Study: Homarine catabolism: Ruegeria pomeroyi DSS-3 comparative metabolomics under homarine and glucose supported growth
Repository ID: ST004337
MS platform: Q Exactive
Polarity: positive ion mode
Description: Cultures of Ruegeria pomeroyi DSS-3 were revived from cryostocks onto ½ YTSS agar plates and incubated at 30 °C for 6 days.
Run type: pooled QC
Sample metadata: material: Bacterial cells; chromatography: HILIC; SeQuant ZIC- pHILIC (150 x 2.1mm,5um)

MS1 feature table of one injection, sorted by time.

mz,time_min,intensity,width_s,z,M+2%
102.034,2.32,1.6e4,10,-,-
139.075,2.32,1.5e4,64,-,-
84.081,2.32,1.4e4,33,-,-
139.050,2.33,4.3e4,19,-,-
144.927,2.33,3.3e4,35,-,-
445.165,2.33,2.8e4,13,-,-
218.936,2.33,2.1e4,49,-,-
199.180,2.33,1.9e4,53,-,-
170.129,2.33,1.9e4,46,-,-
97.992,2.33,1.8e4,39,-,-
193.095,2.35,3.6e4,32,-,-
198.124,2.35,1.6e4,30,-,-
315.301,2.36,5.0e4,38,-,-
164.067,2.36,3.1e4,24,-,-
169.108,2.36,1.7e4,16,-,-
87.064,2.36,1.6e4,14,-,-
278.903,2.39,3.1e4,43,-,-
144.066,2.39,3.0e4,83,-,-
137.082,2.39,2.0e4,12,-,-
226.128,2.39,1.9e4,9,-,-
89.080,2.39,1.4e4,10,-,-
114.055,2.39,1.4e4,14,-,-
209.102,2.41,4.1e4,10,-,-
231.251,2.41,1.4e4,33,-,-
424.363,2.43,1.9e4,141,-,-
276.108,2.46,6.2e4,15,-,-
317.192,2.46,1.5e4,17,-,-
120.066,2.47,1.8e4,32,-,-
170.970,2.49,1.6e4,18,-,-
295.210,2.49,1.4e4,26,-,-
154.097,2.51,2.6e4,4,-,-
176.092,2.51,2.2e4,8,-,-
175.097,2.51,1.9e4,27,-,-
148.087,2.51,1.8e4,21,-,-
135.102,2.51,1.5e4,16,-,-
108.057,2.51,1.5e4,26,-,-
96.045,2.54,7.0e4,21,-,-
174.185,2.54,1.5e4,36,-,-
106.065,2.55,1.6e4,39,-,-
107.061,2.57,4.4e4,64,-,-
